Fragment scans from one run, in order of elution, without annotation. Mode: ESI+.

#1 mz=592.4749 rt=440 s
310.311 999
592.479 427
311.313 141
255.215 107
312.300 91
589.420 87
267.158 73
399.254 73
337.051 70
214.181 68
282.176 63
442.341 63
169.102 62
590.361 61
338.121 60
277.140 57
171.124 56
310.211 56

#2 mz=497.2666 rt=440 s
441.206 999
495.255 983
256.236 921
435.371 671
241.085 655
479.388 640
442.193 562
245.143 554
175.125 523
81.067 515
336.169 484
389.233 421
481.307 421
495.402 414
199.170 398
312.284 382
495.302 382
167.075 343

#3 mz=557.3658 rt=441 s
557.364 999
255.230 172
555.396 129
554.409 110
386.123 99
251.140 88
179.136 83
309.225 81
177.011 79
227.196 76
233.159 71
554.337 66
265.895 64
187.152 62
283.240 61
233.126 57
247.169 55
331.156 53

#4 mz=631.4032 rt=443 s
631.400 999
629.426 115
171.137 65
628.376 58
337.112 49
629.349 48
269.188 46
457.332 43
543.358 43
385.748 42
283.261 40
628.413 39
279.063 38
292.808 38
629.201 38
249.144 36
409.085 36
109.105 34

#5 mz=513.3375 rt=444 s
441.276 999
171.139 763
95.089 534
112.102 507
511.350 507
255.226 444
349.244 444
494.423 444
495.378 444
452.289 437
232.121 416
439.222 416
442.294 416
497.334 403
231.071 396
441.229 396
211.112 388
207.003 375

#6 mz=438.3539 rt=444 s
283.266 999
438.359 449
177.109 303
133.086 215
89.063 188
284.271 147
284.228 87
98.986 86
285.271 84
283.171 79
292.200 79
284.162 68
107.069 67
239.227 67
269.024 67
109.095 62
191.103 62
221.139 61

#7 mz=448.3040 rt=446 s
171.137 999
283.260 730
284.265 280
255.236 139
239.237 127
172.135 95
254.250 95
171.096 93
307.220 84
284.232 81
446.227 69
179.173 68
240.233 68
227.195 67
304.293 66
334.184 66
432.324 62
177.118 60

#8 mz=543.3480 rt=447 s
543.355 999
541.394 250
89.061 204
541.344 187
161.065 179
355.177 168
143.067 151
133.081 149
287.047 146
447.333 146
233.069 132
383.207 129
295.089 124
337.067 124
282.259 121
327.179 121
172.145 118
197.846 118

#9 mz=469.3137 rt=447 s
89.060 999
211.132 664
467.251 626
283.268 556
451.378 538
251.166 525
109.090 506
177.128 449
229.207 405
176.108 386
211.083 360
163.076 341
293.207 341
451.339 322
327.202 310
337.110 304
231.139 278
328.259 278

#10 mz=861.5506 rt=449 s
861.550 999
177.104 29
521.312 28
171.121 28
807.566 27
859.500 27
857.609 25
859.436 25
259.155 25
673.438 25
333.211 24
558.385 22
469.296 21
201.101 21
601.357 21
309.176 21
600.378 21
243.200 20

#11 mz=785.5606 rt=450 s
719.485 999
283.265 620
720.505 280
284.253 166
284.273 138
782.507 114
184.072 90
283.229 86
721.501 84
255.227 82
133.092 81
187.095 78
741.484 72
741.519 70
234.075 66
783.562 63
195.055 62
463.291 62

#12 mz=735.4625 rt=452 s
735.464 999
675.457 430
733.456 406
453.188 196
676.471 177
733.378 150
233.072 111
227.199 98
454.198 87
249.244 70
691.405 66
283.259 65
387.200 63
245.190 61
321.126 61
262.218 58
201.117 56
189.048 55

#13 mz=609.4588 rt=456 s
283.262 999
284.266 319
609.450 132
590.459 99
133.085 78
284.225 66
227.201 58
607.402 57
170.156 56
412.273 42
177.113 41
283.187 37
221.124 35
283.149 34
178.104 33
319.141 32
163.085 31
397.241 31

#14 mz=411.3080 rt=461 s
411.304 999
112.087 112
97.063 99
93.046 97
98.986 88
110.109 85
409.137 82
123.115 79
215.167 78
263.167 78
211.083 76
393.316 72
129.037 67
373.206 61
373.234 60
283.208 58
308.789 58
212.135 54

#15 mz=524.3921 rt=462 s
524.388 999
255.221 219
283.233 217
521.367 208
228.203 199
185.115 188
201.146 188
377.174 154
256.239 145
522.575 140
321.131 138
471.331 131
221.138 124
157.101 122
189.164 122
367.273 115
284.258 113
314.283 113

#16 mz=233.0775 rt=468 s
233.079 999
218.077 43

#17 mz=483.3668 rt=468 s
483.362 999
481.344 425
481.298 177
227.134 120
227.196 113
480.350 108
481.260 92
83.080 91
109.055 85
445.091 71
480.752 67
213.130 64
465.304 61
125.095 60
171.096 60
481.129 59
189.100 56
446.329 56

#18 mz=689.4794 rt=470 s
689.478 999
411.265 76
379.307 36
255.233 33
412.262 28
687.422 24
411.190 23
687.479 21
419.217 20
685.485 19
98.989 17
256.243 17
686.457 16
149.056 15
177.113 13
183.103 13
551.422 13
393.259 13

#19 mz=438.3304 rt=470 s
98.985 999
379.296 459
239.136 372
401.285 125
380.298 80
401.247 65
100.985 54
381.262 54
260.798 49
293.233 49
438.336 47
213.115 45
255.233 42
401.129 41
420.346 38
252.899 38
435.289 38
185.041 36

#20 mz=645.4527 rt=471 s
645.453 999
283.233 18
643.471 17
643.415 16
375.182 13
283.261 11
177.090 11
255.243 10
642.412 9
423.271 9
642.508 8
240.205 8
186.084 8
98.987 8
642.374 8
197.122 8
185.137 7
500.284 7

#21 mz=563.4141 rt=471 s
199.171 999
560.353 662
171.117 557
560.854 516
171.134 457
283.246 406
561.459 388
227.202 383
561.371 293
561.417 293
337.095 262
226.219 254
561.333 211
216.923 185
143.099 180
326.206 175
177.099 172
282.275 162

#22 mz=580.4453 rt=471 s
297.278 999
227.207 443
228.205 403
311.283 359
171.134 321
312.290 319
183.174 244
297.221 244
449.186 228
219.005 222
84.049 215
255.257 212
255.097 203
298.285 200
199.163 194
265.100 187
172.140 175
307.134 175

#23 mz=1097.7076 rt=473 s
337.101 999
311.293 505
379.302 384
379.266 363
1095.719 318
207.106 263
167.072 252
754.531 249
163.153 235
181.085 235
421.333 221
722.325 218
1094.557 214
171.105 211
1036.683 211
474.236 200
171.125 197
338.085 197

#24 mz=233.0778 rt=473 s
233.079 999
233.017 133
233.042 54

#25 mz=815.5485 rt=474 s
815.543 999
813.543 267
813.504 260
309.285 91
439.316 86
437.332 82
256.921 81
440.404 78
401.265 77
130.064 76
197.070 76
530.251 75
297.322 74
811.565 72
440.327 69
255.206 66
217.099 62
365.126 61

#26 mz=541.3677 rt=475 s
541.366 999
539.312 65
469.323 62
469.290 60
311.308 51
538.829 43
538.423 38
539.358 36
313.304 32
191.078 31
255.206 30
538.383 29
127.080 29
539.399 27
397.358 25
259.162 24
272.277 23
167.145 21

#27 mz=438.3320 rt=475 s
98.983 999
239.141 337
379.306 325
211.086 101
378.805 94
379.269 88
240.152 83
117.000 82
267.179 82
98.951 81
247.164 76
168.096 75
129.073 72
239.105 70
397.293 70
325.198 67
283.247 62
346.129 62

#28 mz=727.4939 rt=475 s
727.496 999
351.263 244
199.168 150
236.154 133
213.180 131
423.284 114
283.262 104
175.121 102
185.163 102
725.523 93
452.146 89
98.969 77
162.101 73
723.459 73
725.363 73
179.179 72
365.139 69
725.422 69

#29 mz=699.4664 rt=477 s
699.465 999
499.295 83
284.262 78
697.439 74
655.431 59
628.400 55
696.549 55
323.214 51
385.028 49
331.070 49
255.229 48
118.074 47
697.490 46
319.031 45
159.114 44
416.349 42
401.257 41
255.058 41

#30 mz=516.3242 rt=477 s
514.388 999
171.123 834
395.340 824
154.008 782
232.185 782
227.166 772
513.328 731
227.197 700
227.086 680
209.104 628
228.202 607
225.197 577
231.068 556
175.084 546
261.101 515
437.320 515
241.066 504
405.256 494

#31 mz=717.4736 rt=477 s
717.471 999
337.104 581
715.494 169
163.077 143
379.298 70
715.383 67
714.505 66
338.113 54
98.966 53
340.066 52
423.273 51
283.261 50
227.204 49
317.230 48
183.182 46
184.086 44
105.035 42
305.139 42

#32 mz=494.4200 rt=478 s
453.409 999
492.420 937
256.302 783
227.261 721
199.211 690
283.320 679
283.298 659
453.441 659
167.144 649
175.126 639
199.169 587
239.290 587
171.174 577
271.034 577
343.030 566
311.359 556
352.332 546
387.253 546

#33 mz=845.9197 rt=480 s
845.925 999
843.929 124
843.910 122
843.836 91
621.595 76
677.705 75
842.947 67
808.359 56
171.209 52
171.178 46
467.561 46
677.676 45
184.152 45
678.666 41
589.587 36
837.793 36
656.273 34
633.633 33

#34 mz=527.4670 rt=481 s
527.468 999
253.184 27
207.105 19
261.271 19
525.437 18
189.168 15
107.107 15
315.166 15
253.213 13
353.282 13
153.200 13
378.383 13
269.296 13
339.353 13
518.018 13
293.335 12
227.247 12
255.199 12

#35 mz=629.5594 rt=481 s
629.562 999
171.178 94
627.531 64
515.455 54
99.100 52
261.169 51
363.252 50
497.417 47
191.180 46
626.519 45
626.582 45
105.095 43
163.184 43
211.182 42
266.231 41
421.260 39
227.227 38
627.572 38

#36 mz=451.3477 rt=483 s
187.147 999
203.181 655
201.163 632
391.348 575
273.181 476
255.208 448
391.322 405
177.160 396
215.160 386
199.139 382
307.251 358
95.092 349
281.227 320
234.903 316
147.117 301
175.132 278
315.207 269
172.099 254

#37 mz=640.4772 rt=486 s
640.471 999
311.294 390
312.297 210
471.329 65
89.063 60
255.224 44
241.161 44
444.361 44
637.473 42
637.438 39
268.160 39
290.150 39
262.225 37
454.329 36
385.251 34
261.113 32
309.302 31
621.455 31

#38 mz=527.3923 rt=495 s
527.394 999
511.400 123
511.282 71
525.354 71
121.103 69
507.325 65
95.091 64
243.119 64
211.122 59
259.160 57
170.156 55
379.315 53
164.070 50
339.134 47
171.105 46
191.182 45
227.129 43
245.115 41

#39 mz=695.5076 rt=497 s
171.138 999
227.195 819
411.271 228
172.141 224
693.493 181
412.275 177
228.181 153
379.288 138
325.299 135
413.269 126
635.459 122
552.423 110
195.106 99
255.173 97
692.454 97
695.500 96
693.440 93
98.985 90

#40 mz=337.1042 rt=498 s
337.099 999
321.332 85
133.070 73
282.290 72
332.178 65
307.240 56

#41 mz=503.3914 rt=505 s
227.198 999
171.135 738
228.208 167
271.149 97
98.986 94
455.319 87
399.292 85
172.114 84
277.176 84
501.333 82
311.231 80
303.205 75
465.265 75
172.130 71
313.286 71
501.380 70
171.030 68
500.323 68

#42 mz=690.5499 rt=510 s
198.187 999
226.215 823
227.203 540
282.281 505
255.228 269
687.506 255
198.153 207
688.501 201
283.271 195
402.300 159
307.152 118
199.181 112
228.171 112
88.074 105
256.232 105
687.449 105
373.183 99
497.442 96

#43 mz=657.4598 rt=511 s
657.453 999
655.499 73
655.220 54
626.558 52
337.117 48
95.050 46
171.098 39
117.092 39
162.102 37
513.223 35
654.489 34
655.664 34
254.184 33
654.445 33
123.044 33
359.204 33
467.368 33
227.191 32

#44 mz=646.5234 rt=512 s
646.527 999
226.215 965
198.183 578
255.235 330
282.275 300
226.165 142
198.150 130
256.235 129
227.215 126
402.316 105
283.257 103
227.187 95
643.432 94
464.365 80
228.196 76
270.244 75
171.139 74
254.181 71

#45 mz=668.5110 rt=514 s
227.202 999
666.436 385
233.170 281
117.087 268
185.155 236
315.188 210
175.136 204
651.518 187
187.123 171
483.375 171
665.518 171
163.142 162
255.137 155
98.956 152
513.331 152
479.395 149
666.297 149
157.110 145

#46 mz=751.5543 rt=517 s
227.199 999
199.170 814
171.137 751
255.231 688
256.238 180
200.170 160
748.489 136
172.138 125
748.426 105
338.112 78
228.198 63
301.167 60
713.551 54
751.558 52
290.193 50
215.824 48
216.152 47
412.307 47

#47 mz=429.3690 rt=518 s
161.085 999
253.195 823
276.285 764
175.103 741
174.133 717
217.205 705
298.225 658
107.051 646
131.091 588
413.262 576
365.104 552
135.114 541
235.159 541
299.230 541
369.322 506
411.378 494
261.130 482
327.299 482

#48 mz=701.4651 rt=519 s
701.465 999
699.451 92
227.199 55
699.507 52
233.162 45
211.132 43
282.900 38
557.329 36
462.181 35
273.141 32
402.219 32
288.163 29
187.152 28
261.022 28
393.208 27
314.205 26
419.234 26
698.511 25

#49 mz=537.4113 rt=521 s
537.404 999
255.151 163
535.394 96
256.160 51
179.146 46
535.345 41
224.989 40
255.124 36
255.231 36
147.085 34
340.328 31
517.424 28
521.348 28
497.313 26
479.345 25
477.361 24
197.113 23
381.245 21

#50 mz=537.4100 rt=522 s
537.410 999
255.155 69
535.383 58
402.333 52
264.202 50
115.109 42
152.107 41
211.188 41
226.223 38
398.072 35
256.076 34
105.059 32
317.960 31
353.256 31
341.350 27
423.276 27
534.411 27
363.216 25

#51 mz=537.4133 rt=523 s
537.410 999
117.094 135
255.143 128
535.405 128
161.085 123
535.287 113
282.268 105
534.359 105
535.317 102
262.185 96
283.125 96
255.215 81
256.232 77
414.364 74
105.067 69
194.113 68
139.136 66
283.266 66

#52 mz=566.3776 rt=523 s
227.210 999
227.182 717
393.350 654
173.130 628
215.093 592
269.304 592
284.256 548
228.190 539
282.274 539
365.128 539
369.237 522
215.173 504
391.184 504
279.242 495
238.172 486
167.105 469
183.177 460
383.204 460

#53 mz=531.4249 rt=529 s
255.230 999
171.136 986
227.200 387
199.171 261
256.238 128
172.135 102
228.190 93
257.217 67
255.178 66
405.326 52
202.171 50
196.117 47
215.125 47
171.101 46
171.057 45
239.085 42
278.181 42
350.134 42

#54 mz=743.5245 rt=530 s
743.533 999
741.474 202
741.552 121
740.512 62
739.515 56
175.114 47
398.304 45
171.139 39
304.153 37
291.207 36
245.187 36
427.123 36
283.252 34
354.339 34
313.306 34
327.293 34
337.107 34
575.454 34

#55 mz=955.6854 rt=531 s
227.198 999
255.230 256
283.264 222
199.170 174
228.205 172
171.135 107
955.697 78
228.181 48
359.282 41
200.163 35
953.637 29
271.232 29
952.635 27
953.561 26
255.156 24
641.409 24
951.595 24
952.609 24

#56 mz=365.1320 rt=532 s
365.129 999
107.083 69
201.160 66
212.150 57
308.174 34

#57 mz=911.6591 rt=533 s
227.199 999
171.137 946
283.260 810
284.265 199
228.202 134
172.142 94
255.236 86
285.276 40
907.589 40
199.164 38
200.179 35
391.271 32
359.283 30
908.613 27
256.220 23
909.565 22
283.190 22
908.559 20

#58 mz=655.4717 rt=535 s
655.479 999
117.092 400
411.377 295
173.158 171
653.447 170
411.346 157
337.095 123
551.268 122
652.540 114
131.111 96
145.083 96
412.344 94
577.441 94
230.147 92
383.390 92
371.224 76
601.423 74
639.510 74

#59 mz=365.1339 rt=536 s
98.989 999
363.302 792
93.071 727
226.223 713
161.133 700
149.091 636
170.143 571
183.202 467
350.341 324
349.279 298
323.097 234

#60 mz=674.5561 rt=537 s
226.216 999
254.248 774
674.548 435
255.237 222
227.207 140
282.271 58
464.358 47
386.326 45
493.391 39
492.372 33
492.402 26
629.833 24
298.269 23
282.201 22
358.291 22
255.184 22
228.218 22
309.263 21

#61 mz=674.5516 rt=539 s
226.213 999
198.190 726
254.254 655
674.543 527
671.459 397
227.191 275
283.226 267
228.199 193
199.194 191
546.367 184
254.220 150
464.360 147
282.278 145
309.293 139
226.173 130
417.204 119
395.300 115
243.183 113

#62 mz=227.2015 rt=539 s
227.199 999
95.086 153
127.105 126
179.975 120
119.083 101

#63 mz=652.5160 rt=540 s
652.516 999
371.242 62
650.630 26
313.164 25
372.247 23
424.304 22
337.134 17
535.369 16
276.227 15
452.346 15
337.077 14
495.305 14
552.364 14
650.525 14
287.249 13
297.254 13
331.192 13
265.273 13

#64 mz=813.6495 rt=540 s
813.644 999
757.545 392
758.550 181
757.405 64
810.623 53
811.597 51
227.190 44
83.047 44
180.995 37
199.159 34
415.327 34
228.206 34
84.066 29
810.530 29
293.141 28
255.226 27
544.305 27
759.558 26

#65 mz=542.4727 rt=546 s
254.242 999
542.469 945
198.189 575
255.231 553
226.210 535
227.221 489
227.188 250
205.147 207
310.306 178
332.254 153
304.219 150
283.285 143
256.259 139
256.233 128
265.243 128
256.773 118
540.435 111
332.281 96

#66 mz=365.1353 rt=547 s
365.131 999
363.259 69
145.026 65
145.090 65

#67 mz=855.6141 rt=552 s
855.616 999
853.599 250
185.142 235
227.198 220
795.511 145
641.431 142
95.084 138
725.474 127
283.266 122
389.252 118
533.259 115
153.092 114
199.170 112
161.136 109
784.562 104
853.699 100
117.093 99
818.570 99

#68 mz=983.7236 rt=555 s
227.201 999
255.228 574
199.171 260
283.261 223
983.720 144
284.264 110
256.234 107
255.183 63
979.656 58
200.177 56
228.204 56
459.352 53
979.597 51
359.287 40
980.636 40
343.279 32
199.109 31
337.118 31

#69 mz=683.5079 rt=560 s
683.511 999
681.549 915
115.112 388
543.420 190
543.373 169
309.223 161
101.100 156
173.124 156
173.160 156
681.511 149
175.127 147
601.434 144
648.356 144
107.045 142
117.086 142
291.206 137
369.220 132
365.121 130

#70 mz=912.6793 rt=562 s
227.201 999
255.232 795
311.290 523
171.140 377
199.169 281
829.606 219
256.235 203
283.260 189
228.208 165
312.296 139
830.601 112
312.268 107
851.640 80
228.174 65
171.100 63
910.657 62
387.327 54
310.299 51

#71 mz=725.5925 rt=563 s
725.590 999
564.617 20
227.132 16
335.220 16
413.348 16
709.641 15
330.084 15
469.270 14
433.305 14
685.340 14
243.214 12
284.273 12
620.287 12
704.607 12
278.208 11
344.008 11
668.710 11
390.281 11

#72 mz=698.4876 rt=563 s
698.486 999
695.506 380
696.527 254
696.478 118
134.108 91
117.092 71
389.248 71
529.553 70
177.100 65
500.803 65
283.261 64
401.257 63
173.153 55
233.178 53
226.215 51
385.267 51
387.273 51
371.251 50

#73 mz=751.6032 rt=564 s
751.607 999
227.197 75
749.534 54
749.582 53
437.311 28
117.085 26
487.326 26
749.472 26
283.240 25
173.135 24
429.287 23
243.887 22
233.178 22
310.264 20
663.446 20
713.991 20
242.205 19
748.484 19

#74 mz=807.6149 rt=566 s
255.230 999
227.199 808
311.293 495
171.139 439
312.294 245
228.201 175
283.261 163
256.224 109
173.145 61
171.098 50
803.598 45
804.591 42
804.530 40
199.167 40
284.265 39
172.133 38
257.221 37
321.214 33

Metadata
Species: Homo sapiens
Acquired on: maXis
Study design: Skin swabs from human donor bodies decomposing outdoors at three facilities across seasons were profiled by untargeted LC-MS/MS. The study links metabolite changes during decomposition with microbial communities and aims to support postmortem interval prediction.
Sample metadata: method: reverse phase C18, positive ESI, maXis II; treatment: decomposition of donor body outdoors; extract: 80% methanol; clinical group: deceased; material: skin swab
Project: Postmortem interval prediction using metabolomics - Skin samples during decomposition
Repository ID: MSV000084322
